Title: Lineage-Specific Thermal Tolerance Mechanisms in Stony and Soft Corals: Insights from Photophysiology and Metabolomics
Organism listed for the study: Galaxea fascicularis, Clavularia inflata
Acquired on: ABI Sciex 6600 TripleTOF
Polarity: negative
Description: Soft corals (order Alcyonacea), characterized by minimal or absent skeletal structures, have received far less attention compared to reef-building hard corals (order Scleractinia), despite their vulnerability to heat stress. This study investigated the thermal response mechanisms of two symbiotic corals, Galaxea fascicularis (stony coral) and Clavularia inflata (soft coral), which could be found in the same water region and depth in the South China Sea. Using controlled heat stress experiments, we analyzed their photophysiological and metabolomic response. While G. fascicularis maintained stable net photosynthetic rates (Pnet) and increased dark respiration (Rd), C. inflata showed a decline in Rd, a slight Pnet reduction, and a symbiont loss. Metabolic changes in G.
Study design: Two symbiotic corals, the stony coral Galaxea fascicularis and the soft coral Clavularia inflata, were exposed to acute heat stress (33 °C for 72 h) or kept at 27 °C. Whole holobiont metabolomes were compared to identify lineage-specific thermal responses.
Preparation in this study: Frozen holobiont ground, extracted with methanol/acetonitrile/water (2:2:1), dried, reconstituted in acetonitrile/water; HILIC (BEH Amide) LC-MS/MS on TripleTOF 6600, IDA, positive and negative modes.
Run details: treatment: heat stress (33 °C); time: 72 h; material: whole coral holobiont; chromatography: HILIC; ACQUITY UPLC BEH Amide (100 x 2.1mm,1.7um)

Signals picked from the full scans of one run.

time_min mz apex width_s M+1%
2.83 578.346 5.0e5 3 -
2.84 553.269 4.4e6 3 20
2.84 944.012 1.4e6 16 -
2.84 309.134 8.1e5 3 -
2.84 670.422 6.7e5 3 -
2.84 425.291 5.8e5 6 -
2.85 716.177 5.3e6 5 55
2.85 983.511 2.1e6 12 61
2.85 541.269 1.7e6 3 -
2.85 717.519 1.1e6 5 -
2.85 265.145 9.9e5 4 -
2.85 620.430 6.8e5 4 -
2.85 687.509 6.2e5 7 -
2.85 981.345 6.2e5 21 -
2.86 795.639 1.8e6 5 57
2.86 845.631 1.7e6 6 52
2.87 97.029 7.5e6 5 7
2.87 797.654 3.5e6 7 49
2.87 403.262 1.4e6 9 -
2.87 369.228 9.6e5 20 -
2.87 192.030 7.9e5 18 -
2.87 838.505 6.0e5 12 -
2.89 159.030 6.3e6 5 -
2.89 171.008 5.1e6 5 -
2.89 453.333 4.2e6 3 -
2.89 847.647 3.3e6 7 49
2.89 136.028 2.5e6 3 -
2.89 173.005 1.9e6 4 -
2.89 682.216 1.7e6 4 50
2.89 819.616 1.5e6 6 53
2.89 409.311 1.2e6 3 -
2.89 73.131 1.0e6 4 -
2.89 583.361 9.8e5 3 -
2.89 86.001 7.0e5 13 -
2.89 177.041 5.4e5 16 -
2.89 783.638 5.0e5 4 -
2.90 769.623 1.6e6 7 54
2.90 803.450 1.6e6 4 48
2.90 584.370 7.3e5 3 -
2.90 214.145 5.5e5 8 -
2.90 152.884 5.1e5 3 -
2.91 405.278 4.5e6 6 24
2.91 771.638 1.5e6 8 52
2.91 377.246 1.1e6 11 -
2.91 829.467 1.1e6 3 -
2.91 525.238 1.0e6 3 -
2.91 329.483 9.4e5 20 -
2.91 219.081 9.4e5 5 -
2.91 610.409 9.3e5 14 -
2.91 391.262 7.4e5 11 -
2.91 806.465 5.9e5 6 -
2.91 785.004 5.5e5 13 -
2.91 785.665 5.3e5 9 -
2.91 741.592 5.0e5 3 -
2.92 821.630 1.2e6 8 57
2.92 793.599 1.2e6 6 51
2.92 450.196 6.8e5 7 -
2.92 941.524 5.0e5 4 -
2.92 732.173 5.0e5 3 -
2.93 837.507 7.7e5 19 -
2.93 724.313 7.1e5 11 -
2.93 723.319 5.9e5 7 -
2.93 763.553 5.4e5 3 -
2.93 126.020 5.1e5 7 -
2.93 159.068 5.0e5 7 -
2.94 743.607 1.6e6 5 50
2.94 720.301 1.4e6 11 -
2.94 713.561 9.3e5 4 -
2.95 715.576 4.0e6 5 49
2.95 765.569 3.1e6 5 53
2.95 973.472 1.2e6 5 48
2.95 144.970 1.1e6 24 -
2.95 115.004 9.5e5 7 -
2.95 248.980 5.0e5 12 -
2.96 72.943 2.8e6 24 -
2.96 315.138 1.4e6 3 -
2.96 281.151 8.2e5 3 -
2.96 735.521 7.0e5 3 -
2.96 701.560 5.1e5 3 -
2.96 696.665 5.0e5 8 -
2.97 140.976 3.1e6 24 -
2.97 173.009 3.0e6 7 -
2.97 389.210 2.5e6 3 -
2.97 722.318 2.0e6 11 -
2.97 309.207 1.2e6 3 -
2.97 685.529 9.6e5 5 -
2.97 838.671 7.4e5 14 -
2.97 391.207 7.4e5 3 -
2.97 160.842 7.0e5 13 -
2.97 1078.016 6.4e5 5 -
2.97 162.839 6.0e5 16 -
2.97 76.395 6.0e5 3 -
2.98 659.156 5.4e6 3 -
2.98 661.153 3.1e6 3 45
2.98 328.484 8.0e5 21 -
2.98 1105.020 5.0e5 11 -
3.00 837.007 9.1e5 18 84
3.00 500.322 7.1e5 21 -
3.00 980.014 6.7e5 17 -
3.00 464.986 6.1e5 5 -
3.00 659.514 5.4e5 3 -
3.00 783.006 5.4e5 8 -
3.00 673.530 5.1e5 3 -
3.00 106.923 5.1e5 11 -
3.00 766.671 5.0e5 8 -
3.01 142.973 3.3e6 24 -
3.01 136.863 1.0e6 15 -
3.01 323.186 8.9e5 11 -
3.01 784.338 6.7e5 5 -
3.01 947.007 5.9e5 13 -
3.02 429.297 9.8e6 3 24
3.02 193.979 2.3e6 24 -
3.02 657.140 1.9e6 5 38
3.02 206.082 1.7e6 3 -
3.02 508.378 9.1e5 3 -
3.02 283.243 9.0e5 3 -
3.02 839.004 8.4e5 20 71
3.02 330.481 7.0e5 19 -
3.02 693.336 6.7e5 7 -
3.02 305.047 6.7e5 4 -
3.02 1053.012 6.5e5 16 -
3.02 301.983 6.3e5 18 -
3.02 357.981 5.3e5 10 -
3.02 1104.021 5.0e5 5 -
3.02 1051.351 4.9e5 16 -
3.03 302.066 3.9e6 9 -
3.03 620.381 3.7e6 3 39
3.03 654.295 2.0e6 5 -
3.03 287.054 1.8e6 7 -
3.03 708.234 1.7e6 3 32
3.03 692.257 1.6e6 3 -
3.03 656.292 1.5e6 3 -
3.03 493.238 1.5e6 3 -
3.03 304.063 1.4e6 9 -
3.03 706.236 1.4e6 4 37
3.03 690.259 1.3e6 3 -
3.03 465.299 1.3e6 4 -
3.03 604.292 1.3e6 3 -
3.03 603.366 1.2e6 3 -
3.03 632.312 1.2e6 3 -
3.03 656.246 9.4e5 4 -
3.03 217.036 9.1e5 3 -
3.03 695.304 8.6e5 4 -
3.03 109.029 8.2e5 8 -
3.03 634.310 8.2e5 3 -
3.03 658.242 7.9e5 3 -
3.03 1054.015 7.2e5 13 -
3.03 982.012 7.1e5 7 -
3.03 836.676 6.7e5 8 -
3.03 195.041 6.7e5 23 -
3.03 121.029 6.1e5 12 -
3.03 289.051 6.1e5 4 -
3.04 132.868 2.9e6 16 -
3.04 134.865 2.1e6 13 -
3.04 148.040 1.8e6 9 -
3.04 166.051 1.7e6 9 -
3.04 415.281 1.5e6 3 -
3.04 1033.494 9.4e5 5 -
3.04 980.678 8.8e5 15 -
3.04 978.681 7.2e5 15 -
3.04 111.045 6.9e5 13 -
3.05 70.946 4.0e6 22 -
3.05 195.976 2.9e6 24 -
3.05 197.973 1.6e6 24 -
3.05 139.040 1.6e6 9 -
3.05 89.970 1.4e6 22 -
3.05 838.007 1.2e6 11 -
3.05 502.375 8.5e5 3 -
3.05 498.325 8.5e5 8 -
3.05 979.348 7.9e5 20 -
3.05 123.949 6.8e5 16 -
3.05 694.002 6.2e5 22 -
3.05 497.659 5.7e5 9 -
3.05 515.993 5.4e5 7 -
3.05 1052.682 5.0e5 15 -
3.06 87.973 1.9e6 24 -
3.06 945.011 9.9e5 5 -
3.06 694.668 8.3e5 16 -
3.06 695.335 7.2e5 16 -
3.06 355.984 6.3e5 20 -
3.06 943.015 6.0e5 15 -
3.06 946.509 5.9e5 4 -
3.06 125.946 5.4e5 21 -
3.06 1106.020 5.1e5 8 -
3.07 251.079 4.7e6 5 10
3.07 136.040 1.2e6 7 -
3.07 520.328 1.1e6 3 -
3.07 499.657 8.0e5 16 -
3.07 1051.018 5.5e5 13 -
3.08 478.331 1.0e7 3 24
3.08 178.018 1.6e6 3 -
3.08 132.955 7.9e5 3 -
3.08 1052.015 7.7e5 21 -
3.08 284.979 6.5e5 3 -
3.09 112.999 7.3e6 17 -
3.09 551.244 7.1e6 6 34
3.09 101.024 2.5e6 2 -
3.09 498.991 9.6e5 19 -
3.09 356.983 8.1e5 17 -
3.09 86.001 7.0e5 11 -
